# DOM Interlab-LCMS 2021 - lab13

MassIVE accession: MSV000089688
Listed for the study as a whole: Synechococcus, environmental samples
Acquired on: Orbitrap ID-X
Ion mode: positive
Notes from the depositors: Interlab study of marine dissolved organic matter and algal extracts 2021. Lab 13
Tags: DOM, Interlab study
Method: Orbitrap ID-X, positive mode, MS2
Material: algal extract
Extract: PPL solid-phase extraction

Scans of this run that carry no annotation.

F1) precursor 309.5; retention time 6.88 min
top (> 50 %)	59.1 / 245.3
high (20–50 %)	227.3 / 268.3 / 269.4
mid (5–20 %)	117.2 / 286.3 / 250.3 / 143.1 / 173.5

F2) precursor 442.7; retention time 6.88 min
top (> 50 %)	303.4 / 442.7 / 257.4
high (20–50 %)	285.4 / 380.6
mid (5–20 %)	425.6 / 304.4 / 173.5 / 407.6 / 146.8

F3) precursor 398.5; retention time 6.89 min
top (> 50 %)	362.5
high (20–50 %)	363.5 / 245.3 / 200.2 / 398.5
mid (5–20 %)	381.5 / 380.5 / 182.2 / 173.5 / 398.7

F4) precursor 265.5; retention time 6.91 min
top (> 50 %)	265.5
high (20–50 %)	248.4 / 236.4 / 224.3
mid (5–20 %)	139.3 / 218.4 / 234.3 / 222.4 / 265.5 / 173.5

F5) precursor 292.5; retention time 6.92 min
top (> 50 %)	292.5
high (20–50 %)	274.5 / 229.3 / 251.3
mid (5–20 %)	242.4 / 292.4 / 211.3 / 274.5 / 173.5 / 292.5

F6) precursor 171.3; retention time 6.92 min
top (> 50 %)	171.3 / 72.1 / 89.2
high (20–50 %)	55.1 / 83.2
low (≤ 5 %)	56.1 / 171.3

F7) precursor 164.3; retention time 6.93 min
top (> 50 %)	164.3
mid (5–20 %)	93.1 / 123.2
low (≤ 5 %)	94.2 / 164.3 / 80.1 / 107.2 / 100.1 / 106.1 / 106.2

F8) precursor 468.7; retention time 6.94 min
top (> 50 %)	271.4
high (20–50 %)	253.4
mid (5–20 %)	272.4 / 173.5 / 133.2 / 151.3 / 173.5
low (≤ 5 %)	107.2 / 169.3 / 203.9

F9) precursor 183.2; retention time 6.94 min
top (> 50 %)	114.1 / 119.1 / 132.1
high (20–50 %)	142.3 / 142.1 / 155.1
mid (5–20 %)	73.0 / 60.0 / 160.1 / 173.5

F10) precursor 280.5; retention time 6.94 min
top (> 50 %)	280.5
high (20–50 %)	248.4
mid (5–20 %)	280.4 / 220.3 / 262.4
low (≤ 5 %)	280.5 / 220.4 / 173.5 / 245.4 / 219.3

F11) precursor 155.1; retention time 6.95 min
top (> 50 %)	95.1 / 155.3
high (20–50 %)	73.1 / 73.0 / 114.1 / 114.2 / 91.0
mid (5–20 %)	67.1 / 155.1 / 146.9

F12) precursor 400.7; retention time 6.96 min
top (> 50 %)	103.2
mid (5–20 %)	183.3 / 173.5 / 147.2 / 347.5 / 400.6 / 173.5 / 111.2 / 383.6 / 201.3

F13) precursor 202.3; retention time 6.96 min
top (> 50 %)	170.3
high (20–50 %)	125.2 / 97.2 / 55.1 / 107.2 / 83.2
mid (5–20 %)	135.2 / 153.2 / 142.3 / 79.1

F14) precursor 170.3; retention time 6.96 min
top (> 50 %)	55.1 / 107.2 / 97.2 / 83.2 / 125.2
high (20–50 %)	170.3 / 79.1 / 124.2 / 142.3 / 135.2

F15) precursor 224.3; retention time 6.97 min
top (> 50 %)	224.3 / 114.1
high (20–50 %)	93.2 / 142.1 / 165.2 / 121.2
mid (5–20 %)	160.1 / 79.1 / 58.1 / 132.1

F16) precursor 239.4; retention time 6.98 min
top (> 50 %)	221.4 / 239.4
high (20–50 %)	137.2
mid (5–20 %)	89.1 / 83.2 / 207.4 / 138.3
low (≤ 5 %)	108.2 / 95.1 / 123.2

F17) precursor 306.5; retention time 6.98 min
top (> 50 %)	306.5
mid (5–20 %)	288.5 / 190.3
low (≤ 5 %)	137.2 / 173.5 / 179.3 / 265.5 / 306.5 / 275.4 / 171.3

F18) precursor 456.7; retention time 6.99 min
top (> 50 %)	259.4
high (20–50 %)	203.3
mid (5–20 %)	227.4 / 260.4 / 125.2 / 277.4 / 189.3 / 245.4
low (≤ 5 %)	97.2 / 153.2

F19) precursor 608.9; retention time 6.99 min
top (> 50 %)	383.6 / 382.6
high (20–50 %)	591.9
mid (5–20 %)	511.8 / 592.9 / 384.6 / 291.5 / 290.5 / 309.5 / 365.6

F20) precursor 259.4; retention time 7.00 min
top (> 50 %)	125.2 / 97.2 / 259.4 / 203.3 / 189.3
high (20–50 %)	55.1 / 107.2 / 173.5 / 99.1 / 83.2

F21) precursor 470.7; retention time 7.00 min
top (> 50 %)	259.4
mid (5–20 %)	470.7 / 277.4 / 203.3 / 227.4 / 260.4 / 173.5
low (≤ 5 %)	245.4 / 173.5 / 125.2

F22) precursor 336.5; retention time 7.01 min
top (> 50 %)	336.6 / 208.3
high (20–50 %)	207.3 / 162.2 / 319.4 / 318.5
mid (5–20 %)	304.5 / 190.2 / 286.5 / 173.5

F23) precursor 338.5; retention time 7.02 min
top (> 50 %)	288.4 / 192.3 / 320.5 / 338.5
high (20–50 %)	260.4
mid (5–20 %)	338.6 / 289.4 / 209.3 / 208.3 / 306.4

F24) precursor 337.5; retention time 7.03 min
top (> 50 %)	208.3 / 207.3 / 162.2
high (20–50 %)	337.6 / 288.4 / 320.5 / 192.3 / 319.4 / 190.2 / 337.5

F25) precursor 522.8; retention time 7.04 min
top (> 50 %)	232.4 / 522.8
high (20–50 %)	394.6 / 140.2 / 360.6
mid (5–20 %)	214.4 / 233.4 / 215.3 / 395.6 / 173.5

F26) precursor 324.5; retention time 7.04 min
top (> 50 %)	306.5
high (20–50 %)	324.5
mid (5–20 %)	288.5 / 307.5 / 173.5 / 206.3 / 103.2 / 115.2 / 59.1
low (≤ 5 %)	173.5

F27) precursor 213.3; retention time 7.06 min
top (> 50 %)	213.4
mid (5–20 %)	149.2 / 195.4 / 213.3 / 93.2 / 107.2 / 173.5 / 131.2 / 121.2 / 132.1

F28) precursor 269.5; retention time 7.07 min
top (> 50 %)	155.3 / 269.5 / 115.2
mid (5–20 %)	95.2 / 129.3 / 173.5 / 140.2 / 228.5 / 81.2 / 123.2

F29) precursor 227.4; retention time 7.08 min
top (> 50 %)	181.3 / 99.1
high (20–50 %)	139.2 / 107.2
mid (5–20 %)	169.3 / 101.1 / 167.3 / 123.2 / 71.1 / 109.2

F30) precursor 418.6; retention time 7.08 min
top (> 50 %)	138.2
high (20–50 %)	201.3 / 186.3 / 168.2 / 173.5 / 144.2
mid (5–20 %)	126.2 / 136.2 / 401.6 / 129.2

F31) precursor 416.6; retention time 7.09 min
top (> 50 %)	265.4
high (20–50 %)	99.1 / 381.6 / 283.4
mid (5–20 %)	266.4 / 247.4 / 183.3 / 229.3 / 205.3 / 201.3

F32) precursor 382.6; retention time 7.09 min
top (> 50 %)	382.6
high (20–50 %)	290.5 / 359.4
mid (5–20 %)	308.5 / 382.4 / 173.5 / 115.2 / 360.4 / 173.5 / 203.3

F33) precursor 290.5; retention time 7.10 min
top (> 50 %)	290.5
high (20–50 %)	290.5 / 206.4 / 164.3 / 192.3 / 232.3
mid (5–20 %)	173.5 / 290.5 / 272.5 / 250.3

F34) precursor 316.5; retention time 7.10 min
top (> 50 %)	316.5
mid (5–20 %)	281.5 / 109.2 / 173.5 / 316.5 / 281.4 / 127.2 / 99.1 / 263.4 / 298.5

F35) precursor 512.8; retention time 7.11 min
top (> 50 %)	315.5 / 283.4
high (20–50 %)	191.3 / 227.4 / 173.5 / 316.5
mid (5–20 %)	209.3 / 181.3 / 241.4 / 301.5

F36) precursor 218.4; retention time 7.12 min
top (> 50 %)	218.4
mid (5–20 %)	177.1 / 115.1 / 218.4 / 151.2 / 195.2 / 173.5 / 123.2 / 218.2
low (≤ 5 %)	138.1

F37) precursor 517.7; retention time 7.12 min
top (> 50 %)	517.7
high (20–50 %)	173.5
mid (5–20 %)	173.6 / 517.8 / 178.9 / 173.6
low (≤ 5 %)	136.4 / 203.5 / 95.5 / 73.2

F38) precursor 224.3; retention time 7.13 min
top (> 50 %)	224.4 / 93.2 / 114.1
high (20–50 %)	165.2 / 160.1 / 132.1 / 121.2 / 142.1 / 155.1
mid (5–20 %)	79.1

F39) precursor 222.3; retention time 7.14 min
top (> 50 %)	222.3 / 120.2 / 58.1 / 119.2
high (20–50 %)	178.3 / 91.1 / 135.2 / 222.4 / 163.2 / 222.4

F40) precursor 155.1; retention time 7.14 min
top (> 50 %)	155.3 / 73.1
high (20–50 %)	114.1 / 114.2 / 73.0 / 91.0
mid (5–20 %)	132.1 / 55.1 / 95.1 / 95.2

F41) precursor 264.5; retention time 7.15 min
top (> 50 %)	264.5
mid (5–20 %)	223.3 / 246.4 / 232.4 / 264.4
low (≤ 5 %)	247.4 / 246.4 / 150.3 / 173.5 / 219.4

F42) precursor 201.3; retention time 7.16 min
top (> 50 %)	123.2 / 151.2
high (20–50 %)	95.2 / 105.2
mid (5–20 %)	81.2 / 79.1 / 183.3 / 133.2
low (≤ 5 %)	67.1 / 169.3

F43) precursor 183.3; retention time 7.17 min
top (> 50 %)	123.2 / 151.2
high (20–50 %)	95.2 / 105.2
mid (5–20 %)	114.1 / 79.1 / 67.1 / 119.1
low (≤ 5 %)	81.2 / 133.2

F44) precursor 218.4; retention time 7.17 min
top (> 50 %)	218.4 / 151.2
high (20–50 %)	123.2
mid (5–20 %)	183.3 / 95.2 / 105.2 / 201.3 / 177.1 / 81.2
low (≤ 5 %)	187.3

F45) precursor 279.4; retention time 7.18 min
top (> 50 %)	279.4
high (20–50 %)	219.3 / 279.4
mid (5–20 %)	201.2
low (≤ 5 %)	149.2 / 279.5 / 195.3 / 59.1 / 223.3 / 261.4

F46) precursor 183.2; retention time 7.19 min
top (> 50 %)	123.2
high (20–50 %)	151.2 / 95.2 / 114.1 / 105.2
mid (5–20 %)	119.1 / 79.1 / 67.1
low (≤ 5 %)	142.1 / 142.1

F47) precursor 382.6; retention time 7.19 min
top (> 50 %)	382.6
high (20–50 %)	290.5
mid (5–20 %)	291.5 / 308.5
low (≤ 5 %)	173.5 / 359.4 / 364.6 / 382.4 / 262.5 / 115.2

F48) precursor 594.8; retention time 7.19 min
top (> 50 %)	235.3 / 253.4
high (20–50 %)	161.2
mid (5–20 %)	173.5 / 236.3 / 97.2 / 254.4 / 163.2 / 85.1 / 91.1

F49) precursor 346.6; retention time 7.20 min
top (> 50 %)	60.1
high (20–50 %)	346.6
mid (5–20 %)	160.3 / 155.3 / 346.5 / 211.3 / 142.3 / 232.4 / 297.4 / 173.3

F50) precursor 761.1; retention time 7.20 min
top (> 50 %)	401.6
high (20–50 %)	245.4 / 227.4 / 231.4 / 173.5 / 213.3 / 402.6 / 383.6
mid (5–20 %)	737.6 / 758.1

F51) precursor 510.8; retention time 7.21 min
top (> 50 %)	281.4 / 313.5
high (20–50 %)	225.3
mid (5–20 %)	282.4 / 189.3 / 314.5 / 173.5 / 299.4 / 226.3 / 331.5

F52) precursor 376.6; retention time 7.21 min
top (> 50 %)	376.6
high (20–50 %)	116.2 / 173.5
mid (5–20 %)	322.5 / 376.6 / 358.5 / 376.6 / 304.5 / 358.6 / 99.1

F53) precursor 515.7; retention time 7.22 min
top (> 50 %)	515.7
high (20–50 %)	173.5
mid (5–20 %)	515.8
low (≤ 5 %)	355.2 / 373.5 / 299.1 / 173.5 / 134.3 / 262.5 / 173.6

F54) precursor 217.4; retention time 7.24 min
top (> 50 %)	217.4
high (20–50 %)	177.1
mid (5–20 %)	160.3 / 115.1
low (≤ 5 %)	175.3 / 97.1 / 189.3 / 217.3 / 56.0 / 195.2

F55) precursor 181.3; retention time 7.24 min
top (> 50 %)	181.3 / 117.1
high (20–50 %)	140.1 / 181.3 / 173.5
mid (5–20 %)	58.0 / 82.1
low (≤ 5 %)	121.2 / 181.3 / 95.2

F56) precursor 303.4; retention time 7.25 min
top (> 50 %)	257.4
high (20–50 %)	285.4 / 303.5 / 303.4 / 229.4
mid (5–20 %)	303.5 / 303.5 / 173.5 / 243.4 / 209.1

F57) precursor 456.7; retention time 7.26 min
top (> 50 %)	303.4 / 456.7 / 257.4
high (20–50 %)	285.4
mid (5–20 %)	394.6 / 304.4 / 439.7 / 258.4
low (≤ 5 %)	421.6 / 395.6

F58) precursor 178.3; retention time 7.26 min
top (> 50 %)	178.3
mid (5–20 %)	178.3 / 178.3 / 93.1 / 178.3 / 107.2
low (≤ 5 %)	173.5 / 121.2 / 119.2 / 106.2

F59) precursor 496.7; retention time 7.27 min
top (> 50 %)	235.3
high (20–50 %)	253.4 / 161.2
mid (5–20 %)	97.2 / 236.3 / 254.4
low (≤ 5 %)	162.2 / 179.3 / 461.6 / 173.5

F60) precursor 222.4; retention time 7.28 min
top (> 50 %)	114.1 / 93.2 / 165.2 / 160.1
high (20–50 %)	132.1 / 121.2 / 155.1 / 183.2 / 142.1 / 79.1

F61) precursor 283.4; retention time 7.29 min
top (> 50 %)	265.4 / 223.4 / 247.4 / 99.1 / 205.3
high (20–50 %)	101.2 / 283.4
mid (5–20 %)	137.2 / 109.2 / 71.1

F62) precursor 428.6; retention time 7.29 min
top (> 50 %)	428.6 / 366.5
high (20–50 %)	317.5 / 285.4
mid (5–20 %)	411.6 / 257.4 / 383.6 / 367.5 / 379.5 / 351.5

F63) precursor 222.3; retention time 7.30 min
top (> 50 %)	163.3 / 222.4 / 222.3 / 121.2
high (20–50 %)	58.1 / 119.2 / 205.3 / 178.3
mid (5–20 %)	204.4 / 91.1

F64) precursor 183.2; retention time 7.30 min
top (> 50 %)	114.1 / 119.1 / 132.1
high (20–50 %)	142.1 / 155.1 / 73.0 / 123.2
mid (5–20 %)	183.4 / 60.0 / 57.0

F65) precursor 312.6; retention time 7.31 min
top (> 50 %)	312.6
high (20–50 %)	100.2 / 254.5 / 172.3
mid (5–20 %)	154.3 / 173.5 / 109.2
low (≤ 5 %)	95.2 / 91.1 / 173.5

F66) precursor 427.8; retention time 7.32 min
top (> 50 %)	366.5
high (20–50 %)	317.5 / 411.6 / 129.2 / 173.5 / 101.2 / 285.4 / 383.6 / 111.2 / 147.2

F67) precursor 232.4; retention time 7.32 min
top (> 50 %)	129.2 / 155.3
high (20–50 %)	97.2 / 101.2 / 215.3
mid (5–20 %)	69.1 / 157.2 / 113.2 / 95.2
low (≤ 5 %)	197.3

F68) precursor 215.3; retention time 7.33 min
top (> 50 %)	129.2
high (20–50 %)	97.2 / 69.1 / 101.2 / 155.3
mid (5–20 %)	113.2 / 95.2 / 109.2
low (≤ 5 %)	215.3 / 71.2

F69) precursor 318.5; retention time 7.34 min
top (> 50 %)	318.5 / 318.6
high (20–50 %)	286.5
mid (5–20 %)	205.4 / 160.2
low (≤ 5 %)	258.4 / 114.2 / 300.5 / 173.5 / 161.2

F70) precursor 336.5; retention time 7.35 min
top (> 50 %)	336.5
high (20–50 %)	304.5
mid (5–20 %)	276.5 / 318.5 / 305.5 / 173.5 / 89.1
low (≤ 5 %)	151.2 / 336.6 / 336.5

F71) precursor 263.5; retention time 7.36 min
top (> 50 %)	207.3 / 263.5
mid (5–20 %)	125.2 / 148.2 / 246.4 / 173.5
low (≤ 5 %)	222.4 / 100.2 / 58.1 / 204.3

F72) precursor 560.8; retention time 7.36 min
top (> 50 %)	201.3 / 219.4
high (20–50 %)	173.5
mid (5–20 %)	127.2 / 163.2 / 220.4 / 202.4 / 85.1 / 145.2 / 91.1

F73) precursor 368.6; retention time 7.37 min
top (> 50 %)	103.2 / 173.3
high (20–50 %)	327.4 / 161.3
mid (5–20 %)	115.2 / 173.5 / 87.1 / 237.4 / 101.2
low (≤ 5 %)	104.2

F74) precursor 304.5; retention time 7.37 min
top (> 50 %)	304.5
high (20–50 %)	263.5
mid (5–20 %)	286.5 / 304.5 / 173.5 / 246.4 / 304.5
low (≤ 5 %)	209.1 / 263.4 / 113.2

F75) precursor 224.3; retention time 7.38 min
top (> 50 %)	224.4 / 93.2 / 114.1
high (20–50 %)	165.2 / 160.1 / 132.1 / 121.2 / 142.1 / 155.1 / 79.1

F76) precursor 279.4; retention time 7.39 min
top (> 50 %)	279.4
high (20–50 %)	219.3
mid (5–20 %)	279.5 / 261.5
low (≤ 5 %)	149.2 / 173.5 / 220.3 / 234.3 / 201.2 / 279.4

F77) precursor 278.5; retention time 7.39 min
top (> 50 %)	278.5
high (20–50 %)	260.5 / 219.3
mid (5–20 %)	201.2 / 278.5
low (≤ 5 %)	214.1 / 232.4 / 237.4 / 173.5 / 170.1

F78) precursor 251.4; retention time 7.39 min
top (> 50 %)	251.4
high (20–50 %)	167.2
mid (5–20 %)	209.3 / 193.3 / 233.3
low (≤ 5 %)	153.2 / 168.2 / 151.2 / 251.5 / 59.1

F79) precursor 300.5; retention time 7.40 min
top (> 50 %)	265.4 / 223.4 / 283.4
high (20–50 %)	247.4 / 99.1 / 205.3
mid (5–20 %)	101.2 / 167.3 / 149.2 / 137.2

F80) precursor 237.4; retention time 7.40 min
top (> 50 %)	237.4
high (20–50 %)	159.3
mid (5–20 %)	181.3 / 163.2 / 109.2 / 177.3 / 137.2 / 219.4 / 121.2 / 93.2

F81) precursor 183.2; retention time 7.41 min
top (> 50 %)	114.1
high (20–50 %)	119.1 / 142.1 / 132.1
mid (5–20 %)	57.0 / 142.1 / 73.0 / 183.4 / 101.1 / 60.0

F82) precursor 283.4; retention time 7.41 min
top (> 50 %)	265.4 / 223.4 / 99.1 / 247.4 / 205.3
high (20–50 %)	101.2 / 95.2
mid (5–20 %)	163.3 / 283.4 / 137.2

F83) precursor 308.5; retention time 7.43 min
top (> 50 %)	308.5 / 290.5
mid (5–20 %)	308.5 / 145.2 / 59.1 / 173.5
low (≤ 5 %)	308.5 / 120.2 / 308.5 / 291.5

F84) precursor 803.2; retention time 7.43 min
top (> 50 %)	478.8 / 173.5 / 803.2
high (20–50 %)	136.2 / 641.0 / 479.8
mid (5–20 %)	642.0 / 680.1 / 397.8 / 262.2

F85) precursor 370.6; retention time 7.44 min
top (> 50 %)	103.2
mid (5–20 %)	161.3 / 109.2 / 173.5 / 129.2 / 173.5 / 127.2 / 183.3 / 111.2 / 353.6

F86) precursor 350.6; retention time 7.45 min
top (> 50 %)	350.6 / 350.6
high (20–50 %)	222.4 / 173.5 / 333.5
mid (5–20 %)	332.6 / 306.6 / 151.2 / 318.5 / 180.3

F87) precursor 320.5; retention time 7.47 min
top (> 50 %)	320.5
high (20–50 %)	302.5
mid (5–20 %)	279.4 / 270.5 / 288.5 / 320.5
low (≤ 5 %)	243.4 / 303.5 / 280.4 / 173.5

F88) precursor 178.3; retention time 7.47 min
top (> 50 %)	178.3
mid (5–20 %)	178.3 / 163.3
low (≤ 5 %)	162.3 / 160.3 / 173.5 / 148.2 / 178.3 / 91.1 / 105.2

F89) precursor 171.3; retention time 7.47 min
top (> 50 %)	171.3 / 72.1 / 89.2
high (20–50 %)	55.1
mid (5–20 %)	83.2
low (≤ 5 %)	146.9 / 146.8 / 131.1 / 108.1 / 149.1

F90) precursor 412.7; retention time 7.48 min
top (> 50 %)	147.2 / 173.3
high (20–50 %)	103.2 / 173.5
mid (5–20 %)	281.5 / 165.3 / 412.7 / 412.7 / 205.3 / 87.1

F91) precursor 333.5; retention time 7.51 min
top (> 50 %)	301.4 / 273.4
high (20–50 %)	333.5 / 283.4 / 255.4 / 333.5 / 173.5
mid (5–20 %)	301.5 / 256.4 / 333.6

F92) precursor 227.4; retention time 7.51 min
top (> 50 %)	227.4
high (20–50 %)	120.1
mid (5–20 %)	164.1 / 115.1 / 173.5 / 164.1 / 187.1 / 209.4 / 56.0 / 119.1

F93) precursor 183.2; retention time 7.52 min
top (> 50 %)	114.1 / 119.1
high (20–50 %)	142.1 / 57.0
mid (5–20 %)	142.1 / 73.0 / 123.2 / 60.0 / 101.1 / 132.1

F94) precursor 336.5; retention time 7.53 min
top (> 50 %)	336.6
high (20–50 %)	304.5
mid (5–20 %)	173.5 / 151.2 / 318.5 / 89.1
low (≤ 5 %)	260.5 / 336.5 / 305.5 / 319.6

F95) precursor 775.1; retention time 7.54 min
top (> 50 %)	415.6 / 245.4 / 227.4
high (20–50 %)	416.6 / 173.5
mid (5–20 %)	397.6 / 189.3 / 246.4 / 228.4 / 125.2

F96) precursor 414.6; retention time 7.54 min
top (> 50 %)	414.6
high (20–50 %)	147.2 / 352.5 / 369.5 / 397.6
mid (5–20 %)	103.2 / 303.4 / 173.5 / 397.7 / 285.4

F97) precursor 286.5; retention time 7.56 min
top (> 50 %)	172.3 / 114.2
high (20–50 %)	154.3
mid (5–20 %)	286.5 / 109.2
low (≤ 5 %)	69.1 / 137.2 / 173.3 / 97.2 / 95.2

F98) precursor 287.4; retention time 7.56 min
top (> 50 %)	114.2 / 173.3 / 287.4 / 172.3 / 115.2 / 155.3
high (20–50 %)	154.3 / 287.5
mid (5–20 %)	173.5 / 270.4

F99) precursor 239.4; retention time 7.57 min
top (> 50 %)	85.1 / 125.2 / 137.2 / 221.3
high (20–50 %)	179.3 / 239.4 / 107.2 / 95.2 / 161.3 / 97.2

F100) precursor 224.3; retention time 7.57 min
top (> 50 %)	224.4 / 114.1 / 93.2 / 142.1
high (20–50 %)	165.2 / 121.2 / 160.1
mid (5–20 %)	79.1 / 132.1 / 58.1
